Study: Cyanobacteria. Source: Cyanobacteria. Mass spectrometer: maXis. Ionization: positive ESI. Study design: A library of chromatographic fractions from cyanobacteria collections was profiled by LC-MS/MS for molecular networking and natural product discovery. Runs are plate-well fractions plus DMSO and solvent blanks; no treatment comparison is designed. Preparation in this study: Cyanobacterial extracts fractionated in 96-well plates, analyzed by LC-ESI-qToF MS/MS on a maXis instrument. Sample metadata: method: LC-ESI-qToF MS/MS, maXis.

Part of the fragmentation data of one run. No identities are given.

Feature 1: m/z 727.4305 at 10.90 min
158.961 93
226.951 78
252.878 68
275.160 93
307.265 71
555.029 78
679.490 76
725.234 74
725.498 100
725.544 89

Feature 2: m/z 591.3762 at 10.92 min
151.074 13
282.313 10
391.226 100
392.227 34
417.273 25
432.298 29
448.291 17
477.295 19
478.305 10
533.360 11

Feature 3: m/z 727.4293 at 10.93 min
179.069 55
377.235 57
388.849 69
441.323 58
677.513 57
679.498 59
681.505 100
725.408 59
725.512 95
725.605 67

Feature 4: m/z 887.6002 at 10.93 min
226.952 22
260.103 12
446.817 10
455.312 100
456.320 21
457.311 11
494.561 11
495.572 12
885.375 13
885.577 13

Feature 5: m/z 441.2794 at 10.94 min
105.073 9
242.286 8
298.276 8
299.177 10
312.169 8
438.245 17
438.504 95
439.243 10
439.333 9
439.507 100

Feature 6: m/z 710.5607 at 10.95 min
200.123 32
236.150 68
456.370 43
472.372 72
474.379 100
475.383 37
619.487 32
706.515 32
706.565 44
707.574 33

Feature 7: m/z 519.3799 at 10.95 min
193.119 10
233.149 9
275.161 100
276.165 18
315.190 11
346.249 23
347.249 9
441.299 7
455.316 10
517.370 25

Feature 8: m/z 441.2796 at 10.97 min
184.108 10
217.196 8
231.088 8
247.119 9
315.161 11
338.148 9
438.246 14
438.503 100
438.742 9
439.505 87

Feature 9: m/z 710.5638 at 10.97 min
236.149 61
454.348 36
456.368 25
472.362 66
474.383 100
475.382 28
476.384 27
619.493 34
707.488 24
707.558 27

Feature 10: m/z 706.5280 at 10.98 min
158.965 33
226.951 49
236.147 72
363.251 36
430.914 53
472.363 74
474.301 33
474.378 100
619.484 56
620.496 64

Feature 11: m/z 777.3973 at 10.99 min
226.952 25
343.224 17
347.256 21
430.913 19
661.389 28
697.436 100
698.440 52
699.442 27
707.558 22
773.494 23

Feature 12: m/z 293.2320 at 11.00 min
112.113 9
158.963 30
160.133 100
226.953 21
269.057 8
273.217 22
274.229 8
291.141 8
291.198 10
291.228 11

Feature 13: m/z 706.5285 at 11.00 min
158.965 39
226.952 74
236.148 45
362.929 34
454.355 34
472.359 34
474.379 100
475.384 31
619.493 70
632.524 31

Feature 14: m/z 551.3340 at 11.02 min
254.297 46
283.123 44
308.330 38
329.243 78
373.263 53
443.315 39
464.517 67
490.399 38
549.349 44
549.410 100

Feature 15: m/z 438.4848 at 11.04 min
91.084 72
129.988 100
171.004 65
199.091 67
211.097 65
228.960 67
279.158 80
294.137 68
372.160 68
436.231 65

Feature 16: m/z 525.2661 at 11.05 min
147.114 13
219.061 11
263.083 12
393.212 12
469.372 13
522.377 15
522.593 100
523.249 12
523.419 18
523.599 77

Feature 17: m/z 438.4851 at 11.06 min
165.017 98
207.029 88
214.259 86
232.127 92
243.124 100
314.341 81
329.134 83
373.194 100
419.360 98
436.245 81

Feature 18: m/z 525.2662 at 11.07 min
226.959 15
252.874 15
311.104 15
319.224 19
455.312 30
455.460 18
522.539 16
522.596 100
523.323 18
523.601 66

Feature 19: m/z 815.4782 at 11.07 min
150.131 60
184.889 60
226.956 86
313.285 66
353.267 74
385.196 58
430.915 100
494.568 60
591.488 83
812.507 69

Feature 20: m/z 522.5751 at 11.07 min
175.109 43
184.889 43
234.162 49
275.161 62
303.223 52
319.225 73
345.236 51
346.243 87
455.307 56
520.577 100

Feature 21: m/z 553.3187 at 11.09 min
209.020 6
298.341 5
441.218 20
497.280 100
498.281 31
499.285 7
550.629 10
551.356 28
551.423 5
551.633 9

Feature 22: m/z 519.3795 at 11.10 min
135.084 39
175.108 54
205.121 41
234.159 100
235.131 80
345.245 47
346.246 38
437.248 31
517.307 33
517.372 84

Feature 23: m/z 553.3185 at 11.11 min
283.053 6
301.175 6
413.301 7
441.215 9
497.278 100
498.282 42
499.291 7
550.635 7
551.356 28
551.817 6

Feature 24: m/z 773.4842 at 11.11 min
226.952 49
227.956 20
362.927 30
430.912 38
471.295 16
493.279 92
494.281 38
498.900 16
521.311 32
771.484 100

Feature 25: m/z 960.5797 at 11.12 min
226.952 69
494.569 55
501.275 43
532.247 48
559.266 46
577.308 68
592.298 100
618.294 44
692.338 43
706.559 47

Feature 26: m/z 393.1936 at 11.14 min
93.939 84
134.093 91
165.108 63
197.973 72
226.953 100
281.222 69
291.160 79
322.259 87
323.257 68
391.197 63

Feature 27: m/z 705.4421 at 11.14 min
226.953 72
236.150 74
275.165 57
315.191 41
430.912 80
472.358 82
474.381 100
566.891 38
619.495 33
702.404 43

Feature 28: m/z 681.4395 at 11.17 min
226.949 56
236.147 42
275.164 100
289.175 38
315.196 80
316.197 34
343.225 41
474.380 43
555.397 48
679.439 35

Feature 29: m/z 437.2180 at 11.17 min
149.025 24
184.888 43
245.231 27
339.953 31
371.165 42
372.169 42
374.265 25
376.385 35
434.288 100
435.295 39

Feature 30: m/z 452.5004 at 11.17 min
123.123 64
184.896 51
239.148 52
271.987 52
371.172 58
415.268 53
449.295 59
449.340 57
449.379 100
450.205 75

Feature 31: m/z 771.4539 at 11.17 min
158.965 47
226.952 100
362.928 32
430.913 32
439.319 36
498.898 79
566.888 59
769.463 28
769.521 31
769.620 30

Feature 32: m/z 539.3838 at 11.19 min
259.162 60
265.960 70
303.226 45
319.230 38
387.291 37
507.374 39
521.401 74
536.570 100
537.333 60
537.579 67

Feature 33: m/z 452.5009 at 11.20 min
198.965 57
226.099 62
242.287 76
383.214 69
385.175 65
413.257 100
414.272 90
449.285 60
450.212 59
450.370 59

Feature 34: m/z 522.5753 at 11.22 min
171.122 41
206.131 61
317.204 68
388.867 49
455.311 60
455.356 45
507.397 43
519.561 72
520.386 61
520.578 100

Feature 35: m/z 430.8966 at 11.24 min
158.962 12
226.950 100
227.956 5
294.942 6
311.288 10
415.249 7
428.343 5
429.277 9
429.315 18
429.371 14

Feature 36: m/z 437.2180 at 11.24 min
109.055 33
144.100 25
149.020 53
184.892 24
283.186 35
301.974 28
363.784 37
419.388 26
434.282 100
435.392 26

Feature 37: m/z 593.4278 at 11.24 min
107.076 67
254.281 100
283.320 62
291.151 70
391.300 75
455.319 75
456.314 91
525.287 69
526.280 84
591.667 67

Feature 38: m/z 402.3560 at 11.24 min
132.080 79
150.087 80
177.106 46
265.958 100
283.258 61
284.225 50
284.267 45
355.181 47
364.137 47
399.299 62

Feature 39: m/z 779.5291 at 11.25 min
90.978 69
226.951 75
281.050 100
285.024 62
373.102 64
445.118 77
497.314 86
523.315 64
777.565 99
777.639 61

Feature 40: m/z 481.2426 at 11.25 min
177.148 32
226.958 49
289.276 32
401.037 32
438.466 48
441.294 100
446.395 33
478.232 32
479.266 46
479.368 34

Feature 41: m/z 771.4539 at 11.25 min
158.966 47
226.952 100
349.198 27
362.926 35
430.914 92
440.339 25
445.125 33
498.897 38
701.379 26
768.495 28

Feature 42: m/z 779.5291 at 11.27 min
226.948 45
238.151 37
267.005 50
277.153 40
397.242 41
497.306 100
498.307 43
523.323 84
640.913 41
776.493 50

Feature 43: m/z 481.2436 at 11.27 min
141.169 36
164.144 33
212.232 28
242.302 29
332.307 27
435.276 27
438.459 45
441.296 100
442.306 42
465.496 27

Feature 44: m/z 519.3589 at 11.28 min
203.187 11
251.051 11
271.153 10
283.183 11
299.290 9
317.208 100
318.212 47
382.209 10
422.230 10
517.374 33

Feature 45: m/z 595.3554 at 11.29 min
226.952 50
313.282 36
362.920 50
430.920 43
506.563 30
525.285 85
538.589 35
577.519 28
592.472 29
593.453 100

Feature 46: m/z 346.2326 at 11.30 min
133.081 66
177.120 68
177.165 89
195.088 63
277.008 82
315.369 100
344.137 65
344.224 66
344.288 68
344.351 69

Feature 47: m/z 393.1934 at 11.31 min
149.022 100
158.964 62
185.108 73
261.153 65
281.166 68
324.173 55
326.161 60
348.262 72
353.312 58
391.291 83

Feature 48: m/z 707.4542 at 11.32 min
144.100 13
236.149 39
315.187 9
339.192 7
454.353 18
456.364 27
472.361 44
473.370 11
474.377 100
475.381 14

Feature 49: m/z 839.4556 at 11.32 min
226.950 100
270.989 20
294.944 22
430.909 19
566.890 58
583.248 52
599.747 21
702.864 43
770.856 29
771.486 43

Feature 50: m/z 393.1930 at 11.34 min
150.023 59
158.958 67
167.031 85
347.301 75
351.181 67
381.440 66
389.174 59
390.260 100
391.254 62
391.400 75

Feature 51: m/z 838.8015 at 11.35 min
158.963 27
226.953 100
301.208 13
362.931 17
430.915 20
566.889 33
583.247 41
584.260 15
702.875 27
809.520 17

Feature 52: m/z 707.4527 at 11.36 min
226.952 13
236.150 56
275.161 20
339.191 15
367.223 14
454.349 31
456.367 24
472.362 39
474.377 100
475.379 43

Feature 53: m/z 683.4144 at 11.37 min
226.949 43
236.149 65
275.164 65
343.224 87
344.235 43
381.284 40
446.344 55
464.364 51
474.374 100
681.466 90

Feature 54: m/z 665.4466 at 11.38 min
158.964 42
226.950 100
245.182 38
283.255 42
362.924 86
430.913 43
573.414 67
633.442 35
662.739 35
663.453 95

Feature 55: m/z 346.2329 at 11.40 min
196.990 48
221.134 49
255.227 51
259.136 60
262.157 59
286.153 51
303.227 43
317.049 48
327.200 56
344.222 100

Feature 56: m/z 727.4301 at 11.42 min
149.097 24
391.277 29
443.322 23
457.871 28
541.852 29
645.502 100
658.359 26
658.532 34
723.470 29
725.508 25

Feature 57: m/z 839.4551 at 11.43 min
158.961 15
226.950 100
324.183 12
333.251 13
430.906 14
498.900 13
566.890 19
634.874 13
702.854 21
772.496 14

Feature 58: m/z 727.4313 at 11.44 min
199.144 29
339.191 28
391.277 35
645.500 100
657.350 39
658.528 35
661.531 58
685.427 31
713.468 29
725.485 32

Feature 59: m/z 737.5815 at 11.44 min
226.952 22
236.149 79
261.143 24
430.906 25
474.376 100
498.380 87
499.374 30
733.581 38
735.446 26
735.582 28

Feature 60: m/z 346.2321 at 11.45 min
133.081 48
177.114 40
224.107 46
238.006 65
276.080 46
279.144 55
326.290 44
327.215 42
344.235 100
